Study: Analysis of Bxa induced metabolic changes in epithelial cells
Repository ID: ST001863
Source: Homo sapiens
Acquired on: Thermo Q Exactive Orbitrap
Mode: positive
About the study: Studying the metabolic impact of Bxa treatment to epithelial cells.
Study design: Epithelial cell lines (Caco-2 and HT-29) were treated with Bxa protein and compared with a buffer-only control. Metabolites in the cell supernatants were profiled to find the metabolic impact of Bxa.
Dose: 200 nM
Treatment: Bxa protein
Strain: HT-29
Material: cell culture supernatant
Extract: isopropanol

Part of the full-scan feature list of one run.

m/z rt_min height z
593.443 5.89 3.5e4 2
288.305 5.89 2.3e4 -
288.299 5.89 8.4e4 1
360.196 5.89 7.7e4 1
235.079 5.90 9.0e4 1
184.072 5.90 2.1e4 -
288.302 5.91 3.1e4 -
288.281 5.91 7.5e4 1
200.237 5.91 4.1e4 -
388.158 5.91 3.7e4 1
476.063 5.91 2.5e4 -
375.919 5.91 2.3e4 -
278.175 5.91 1.9e4 -
303.057 5.92 1.0e5 -
325.039 5.92 9.5e4 1
170.092 5.92 8.4e4 1
246.095 5.92 7.3e4 -
333.320 5.92 2.4e4 -
375.099 5.93 1.3e5 1
272.295 5.93 9.1e4 1
324.138 5.93 4.1e4 1
360.348 5.93 3.6e4 1
397.081 5.93 3.5e4 1
312.363 5.93 2.2e4 -
213.139 5.93 5.5e4 -
307.111 5.93 2.2e4 1
326.212 5.94 1.4e5 1
121.966 5.94 9.6e4 -
170.081 5.94 9.2e4 -
304.285 5.94 7.8e4 -
430.390 5.94 6.9e4 1
456.885 5.94 2.3e4 -
187.999 5.94 2.3e4 -
458.883 5.94 2.1e4 -
158.027 5.94 1.0e5 -
273.160 5.94 4.1e4 -
579.427 5.94 2.3e4 2
390.170 5.94 1.9e4 -
122.096 5.95 2.0e5 -
332.316 5.95 1.2e5 -
355.935 5.95 3.4e4 -
186.222 5.95 3.2e4 -
195.036 5.95 2.8e4 -
130.159 5.95 1.9e5 -
277.090 5.95 1.0e5 1
170.081 5.95 8.9e4 -
230.248 5.95 8.3e4 1
353.937 5.95 7.3e4 -
516.131 5.95 6.7e4 1
353.223 5.95 4.6e4 -
236.939 5.95 3.7e4 -
124.087 5.96 1.0e5 -
288.124 5.96 5.1e4 1
225.160 5.96 3.9e4 -
266.075 5.96 2.9e4 -
168.077 5.96 1.8e4 -
262.038 5.97 1.4e5 1
284.332 5.97 7.3e4 1
182.081 5.97 2.9e4 -
123.964 5.97 5.4e4 -
316.332 5.97 2.3e4 -
608.192 5.97 2.2e4 -
198.081 5.98 3.8e4 -
765.181 5.98 2.6e4 1
316.310 5.98 2.2e4 -
423.065 5.98 1.9e4 -
97.028 5.98 5.6e4 -
365.092 5.98 4.3e4 -
220.069 5.98 2.3e4 -
316.311 5.98 2.1e4 -
383.197 5.98 2.1e4 1
244.093 5.99 7.9e4 1
402.358 5.99 4.7e4 1
303.884 5.99 5.5e4 -
286.177 5.99 2.5e4 -
471.796 5.99 2.4e4 -
354.174 5.99 2.1e4 -
301.036 6.01 1.5e5 1
138.066 6.01 1.4e5 -
457.090 6.01 7.3e4 1
365.121 6.01 3.6e4 -
615.456 6.01 3.2e4 2
506.208 6.01 2.0e4 -
260.009 6.01 9.8e4 1
112.050 6.01 8.5e4 -
339.207 6.01 6.2e4 1
103.956 6.01 2.6e4 -
310.101 6.01 2.4e4 -
353.130 6.01 2.2e4 -
199.085 6.02 1.1e5 1
123.964 6.02 5.7e4 -
208.170 6.02 2.5e4 -
288.120 6.03 1.2e5 1
336.217 6.03 5.3e4 1
288.279 6.03 3.5e4 -
756.147 6.03 2.4e4 -
325.100 6.03 4.0e4 -
198.083 6.03 3.2e4 -
288.300 6.04 4.0e4 -
360.129 6.04 2.7e4 -
204.087 6.05 1.2e5 -
202.180 6.05 3.3e4 -
180.102 6.05 1.9e4 -
360.136 6.05 1.2e5 -
325.124 6.05 4.2e4 -
288.281 6.05 3.4e4 -
370.202 6.05 2.0e4 -
360.163 6.06 1.2e5 -
131.162 6.06 1.1e5 -
360.133 6.06 5.6e4 -
223.060 6.06 2.0e4 -
288.301 6.06 3.7e4 -
325.104 6.07 4.8e4 -
541.142 6.07 3.9e4 2
397.043 6.07 3.3e4 -
146.053 6.08 1.5e5 1
221.095 6.08 6.7e4 -
712.200 6.08 3.2e4 2
426.213 6.08 3.2e4 1
141.959 6.08 2.5e4 -
174.185 6.08 2.2e4 -
713.702 6.08 1.8e4 -
186.076 6.08 4.3e4 1
211.060 6.08 3.2e4 -
328.121 6.08 2.5e4 -
347.095 6.09 1.7e5 -
277.092 6.09 1.7e5 1
504.193 6.09 1.2e5 1
356.116 6.09 5.7e4 -
684.256 6.09 3.5e4 -
487.166 6.09 3.4e4 1
335.106 6.09 2.4e4 1
181.050 6.09 2.1e4 -
271.081 6.09 2.0e5 1
308.106 6.09 1.0e5 1
241.071 6.09 5.2e4 -
90.037 6.09 4.0e4 -
523.188 6.09 3.9e4 -
533.156 6.09 3.1e4 -
432.172 6.09 2.4e4 -
173.454 6.09 2.2e4 -
713.201 6.09 2.1e4 -
505.177 6.10 5.8e4 -
685.240 6.10 5.5e4 1
361.135 6.10 4.7e4 -
229.071 6.10 3.3e4 -
173.453 6.10 2.2e4 -
204.087 6.10 1.4e5 1
253.071 6.10 7.1e4 1
81.033 6.10 2.5e4 -
327.118 6.11 1.6e5 -
109.028 6.11 1.5e5 -
509.148 6.11 1.4e5 1
99.044 6.11 1.3e5 1
160.043 6.11 1.2e5 1
247.081 6.11 8.4e4 1
181.071 6.11 6.5e4 -
689.212 6.11 4.6e4 1
168.065 6.11 3.9e4 -
115.039 6.11 3.7e4 -
90.038 6.11 3.3e4 -
671.201 6.11 2.5e4 -
348.099 6.11 2.4e4 -
386.166 6.11 2.2e4 -
260.085 6.11 1.2e5 1
199.100 6.11 5.4e4 1
127.041 6.11 2.7e4 -
637.469 6.11 2.1e4 -
228.269 6.12 1.9e5 1
396.035 6.13 1.6e5 -
275.993 6.13 1.5e5 -
738.152 6.13 1.3e5 1
388.182 6.13 9.5e4 1
233.982 6.13 8.4e4 -
576.099 6.13 7.4e4 1
294.003 6.13 6.6e4 -
445.049 6.13 6.6e4 1
494.812 6.13 5.3e4 -
154.966 6.13 4.8e4 -
443.049 6.13 4.2e4 1
558.088 6.13 4.0e4 1
414.046 6.13 3.8e4 -
542.142 6.13 3.3e4 -
225.160 6.13 2.3e4 -
438.128 6.13 2.2e4 -
392.041 6.13 2.2e4 -
306.004 6.13 2.0e4 -
558.307 6.13 2.7e4 1
433.020 6.13 2.5e4 -
228.098 6.14 1.3e5 1
203.139 6.14 2.7e4 -
707.222 6.15 1.7e5 -
126.066 6.15 7.4e4 -
365.092 6.15 7.4e4 -
432.281 6.15 6.4e4 -
314.139 6.15 1.9e4 1
258.109 6.15 1.1e5 1
455.189 6.15 4.8e4 1
397.043 6.15 2.9e4 -
341.223 6.15 1.8e4 -
